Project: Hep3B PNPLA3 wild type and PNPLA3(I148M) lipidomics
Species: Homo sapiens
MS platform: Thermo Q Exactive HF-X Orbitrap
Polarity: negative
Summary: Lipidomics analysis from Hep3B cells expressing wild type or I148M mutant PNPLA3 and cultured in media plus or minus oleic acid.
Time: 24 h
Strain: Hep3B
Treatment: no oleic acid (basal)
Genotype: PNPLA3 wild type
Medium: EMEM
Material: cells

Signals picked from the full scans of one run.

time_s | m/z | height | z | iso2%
971 | 808.6667 | 1.2e5 | 1 | -
971 | 958.5753 | 1.0e5 | 1 | -
971 | 662.6088 | 7.6e4 | - | -
971 | 778.6390 | 1.2e5 | - | -
971 | 1264.7745 | 1.0e5 | 1 | -
971 | 990.6481 | 4.2e4 | - | -
972 | 937.6755 | 8.3e4 | - | -
972 | 1150.7843 | 7.9e4 | 1 | -
973 | 836.6288 | 8.4e4 | - | -
973 | 902.6100 | 5.4e4 | - | -
973 | 1274.7959 | 5.0e4 | - | -
973 | 660.5943 | 4.7e4 | - | -
973 | 694.5959 | 4.2e4 | - | -
974 | 1206.8095 | 3.8e5 | 1 | 34
974 | 696.6155 | 1.4e5 | 1 | -
974 | 1337.8663 | 1.3e5 | 1 | -
974 | 752.6020 | 1.3e5 | 1 | -
974 | 684.6152 | 1.0e5 | 1 | -
974 | 1510.9342 | 6.6e4 | 1 | -
974 | 760.6092 | 6.3e4 | - | -
975 | 764.6026 | 2.8e5 | 1 | -
975 | 742.6323 | 7.4e4 | - | -
975 | 829.6448 | 4.1e4 | - | -
975 | 1644.3352 | 4.1e4 | - | -
976 | 790.5587 | 4.1e4 | - | -
977 | 723.4972 | 6.5e4 | - | -
978 | 1307.8567 | 1.9e5 | 1 | 32
978 | 710.6514 | 6.7e4 | - | -
978 | 498.1532 | 4.6e4 | - | -
979 | 539.5047 | 7.1e4 | 1 | -
979 | 650.5173 | 6.3e4 | - | -
979 | 643.4588 | 4.4e4 | - | -
979 | 1191.5949 | 4.4e4 | 1 | -
979 | 1645.3379 | 4.0e4 | 1 | -
980 | 704.6203 | 3.9e5 | 1 | 13
980 | 993.6505 | 3.2e5 | 1 | 29
980 | 772.6071 | 2.7e5 | 1 | -
980 | 798.6593 | 2.6e5 | 1 | -
980 | 868.6883 | 2.4e5 | 1 | 20
980 | 830.6744 | 2.1e5 | - | -
980 | 640.5888 | 1.2e5 | 1 | -
980 | 642.5604 | 9.0e4 | 1 | -
980 | 971.6554 | 5.5e4 | 1 | -
980 | 1009.6241 | 4.4e4 | - | -
980 | 898.6587 | 4.1e4 | - | -
980 | 1055.6209 | 8.6e4 | - | -
980 | 847.6474 | 8.6e4 | 1 | -
980 | 606.5830 | 8.1e4 | - | -
980 | 1063.6475 | 5.6e4 | - | -
980 | 858.7754 | 4.4e4 | - | -
981 | 894.6204 | 1.5e5 | 1 | 23
981 | 987.6331 | 1.2e5 | 1 | -
981 | 778.6166 | 1.1e5 | 1 | -
981 | 874.6641 | 5.7e4 | 1 | -
981 | 942.6449 | 5.2e4 | - | -
981 | 750.5870 | 5.0e4 | - | -
981 | 1130.6292 | 4.9e4 | 1 | -
982 | 797.6555 | 3.9e5 | - | -
982 | 710.6281 | 1.1e5 | 1 | -
982 | 753.6062 | 4.4e4 | - | -
983 | 1061.6374 | 1.5e5 | - | -
983 | 1197.6115 | 5.5e4 | - | -
983 | 1123.6080 | 5.4e4 | - | -
983 | 634.5787 | 5.1e4 | - | -
984 | 1034.7366 | 2.5e5 | 1 | 34
984 | 734.5922 | 7.0e4 | - | -
984 | 941.6375 | 5.5e4 | - | -
984 | 988.7300 | 5.2e4 | 1 | -
984 | 909.6890 | 5.1e4 | - | -
984 | 1102.7228 | 4.2e4 | - | -
984 | 1056.6256 | 4.2e4 | 1 | -
985 | 844.6073 | 3.2e5 | 1 | 25
985 | 983.8406 | 1.3e5 | 1 | 33
985 | 1051.8280 | 1.0e5 | 1 | 31
985 | 1129.6241 | 8.0e4 | - | -
985 | 850.6330 | 7.8e4 | 1 | -
985 | 666.6041 | 7.0e4 | 1 | -
985 | 920.6377 | 5.2e4 | - | -
985 | 297.0591 | 4.6e4 | - | -
986 | 778.6378 | 7.1e4 | - | -
987 | 1221.8198 | 9.0e4 | 1 | -
987 | 1175.8163 | 4.3e4 | 1 | -
988 | 1134.7860 | 3.0e5 | 1 | 26
988 | 830.6071 | 1.9e5 | 1 | -
988 | 737.5791 | 8.2e4 | - | -
988 | 812.6199 | 7.4e4 | - | -
988 | 1384.7545 | 6.7e4 | 1 | 46
989 | 1316.7673 | 1.9e5 | 1 | 32
989 | 1170.7645 | 1.2e5 | 1 | 72
989 | 1264.7513 | 4.8e4 | 1 | -
989 | 1197.7845 | 4.8e4 | - | -
989 | 1044.7567 | 4.3e4 | - | -
990 | 760.6081 | 3.8e5 | 1 | -
990 | 1494.9418 | 6.8e4 | 1 | -
990 | 682.5949 | 4.1e4 | - | -
991 | 236.1051 | 7.4e4 | - | -
991 | 753.5313 | 4.7e4 | - | -
991 | 457.3881 | 4.0e4 | - | -
992 | 834.6785 | 3.6e5 | - | -
992 | 796.6672 | 1.6e5 | - | -
992 | 695.5955 | 9.9e4 | 1 | -
992 | 939.6797 | 7.8e4 | 1 | -
993 | 632.5985 | 1.4e5 | 1 | -
993 | 668.5768 | 1.1e5 | 1 | 37
993 | 685.5439 | 7.6e4 | - | -
993 | 942.6887 | 6.5e4 | - | -
993 | 828.6936 | 5.4e4 | 1 | -
993 | 248.9450 | 4.9e4 | - | -
993 | 978.6465 | 4.7e4 | 1 | -
993 | 249.0337 | 4.1e4 | - | -
994 | 898.6995 | 1.9e5 | 1 | 17
995 | 1291.8621 | 1.8e5 | 1 | 34
995 | 749.6074 | 6.0e4 | - | -
995 | 711.5599 | 4.9e4 | - | -
995 | 1165.7666 | 8.6e4 | 1 | 34
996 | 708.6152 | 4.5e4 | - | -
997 | 835.6823 | 1.0e5 | - | -
997 | 730.5771 | 7.4e4 | 1 | -
997 | 1545.3834 | 4.4e4 | - | -
997 | 776.6027 | 4.0e4 | - | -
998 | 824.6184 | 1.8e5 | 1 | -
998 | 736.5853 | 8.9e4 | - | -
999 | 756.5914 | 3.3e5 | 1 | -
999 | 781.6087 | 1.2e5 | - | -
999 | 874.6552 | 5.6e4 | - | -
1000 | 624.5936 | 2.5e5 | 1 | -
1001 | 848.6160 | 2.5e5 | 1 | 24
1001 | 796.6295 | 2.2e5 | - | -
1001 | 894.6616 | 8.8e4 | - | -
1001 | 830.5927 | 8.5e4 | 1 | -
1001 | 288.9364 | 6.5e4 | - | -
1001 | 692.3008 | 5.7e4 | - | -
1002 | 744.6134 | 3.0e5 | - | -
1002 | 728.6414 | 2.2e5 | 1 | -
1002 | 666.6041 | 2.0e5 | - | -
1002 | 786.6021 | 1.0e5 | 1 | -
1002 | 1331.2142 | 1.0e5 | - | -
1002 | 697.9624 | 8.4e4 | - | -
1002 | 566.5595 | 5.5e4 | - | -
1002 | 239.1288 | 4.4e4 | - | -
1003 | 778.6582 | 1.4e5 | 1 | -
1003 | 214.4315 | 1.3e5 | - | -
1003 | 1340.2405 | 1.1e5 | - | -
1003 | 692.2819 | 1.0e5 | - | -
1003 | 311.2229 | 4.8e4 | - | -
1003 | 541.4831 | 4.5e4 | - | -
1003 | 302.8299 | 4.5e4 | - | -
1003 | 332.9217 | 4.3e4 | - | -
1004 | 654.6054 | 1.5e5 | 1 | -
1004 | 972.7363 | 1.3e5 | 1 | -
1004 | 1086.7296 | 1.3e5 | 1 | -
1004 | 719.5867 | 8.6e4 | - | -
1004 | 514.8931 | 6.3e4 | - | -
1004 | 895.6639 | 5.6e4 | - | -
1004 | 206.9419 | 5.2e4 | - | -
1004 | 326.1876 | 4.7e4 | - | -
1004 | 582.8804 | 4.4e4 | - | -
1004 | 1154.7139 | 4.2e4 | - | -
1005 | 244.9852 | 1.4e5 | - | -
1005 | 722.5911 | 1.2e5 | - | -
1005 | 1194.8095 | 6.7e4 | 1 | -
1005 | 877.7012 | 6.1e4 | - | -
1005 | 975.6326 | 6.0e4 | 1 | -
1005 | 858.6275 | 5.6e4 | - | -
1006 | 836.6167 | 3.2e5 | 1 | 25
1006 | 914.6668 | 3.0e5 | 1 | -
1006 | 991.9027 | 1.4e5 | 1 | -
1006 | 786.6593 | 1.1e5 | 1 | -
1006 | 874.5944 | 6.7e4 | - | -
1006 | 1001.8426 | 5.3e4 | 1 | -
1006 | 896.6367 | 5.3e4 | 1 | -
1006 | 868.6884 | 4.4e4 | - | -
1007 | 826.6772 | 2.9e5 | 1 | 12
1007 | 940.6707 | 2.4e5 | 1 | -
1007 | 1059.8903 | 1.2e5 | 1 | -
1007 | 1125.8496 | 5.2e4 | - | -
1007 | 1050.6410 | 5.0e4 | - | -
1007 | 720.5912 | 4.7e4 | - | -
1008 | 981.6503 | 1.6e5 | 1 | 25
1008 | 862.6580 | 9.7e4 | 1 | 47
1008 | 430.0690 | 4.8e4 | - | -
1008 | 680.6203 | 4.6e4 | - | -
1008 | 675.4952 | 4.2e4 | - | -
1009 | 758.6077 | 1.8e5 | 1 | -
1009 | 723.5935 | 7.9e4 | 1 | -
1009 | 778.6382 | 6.3e4 | - | -
1009 | 732.5918 | 5.5e4 | - | -
1009 | 835.6456 | 4.6e4 | - | -
1010 | 1182.8087 | 9.6e4 | 1 | -
1010 | 897.6835 | 4.4e4 | - | -
1011 | 950.6912 | 1.8e5 | 1 | -
1011 | 836.6972 | 5.7e4 | - | -
1011 | 1117.6243 | 5.0e4 | - | -
1011 | 1043.6214 | 4.6e4 | - | -
1012 | 785.6524 | 2.3e5 | - | -
1012 | 1049.6382 | 1.1e5 | - | -
1012 | 678.6034 | 8.0e4 | - | -
1012 | 1044.6227 | 4.9e4 | - | -
1013 | 780.5821 | 3.6e5 | 1 | -
1013 | 752.6422 | 7.9e4 | - | -
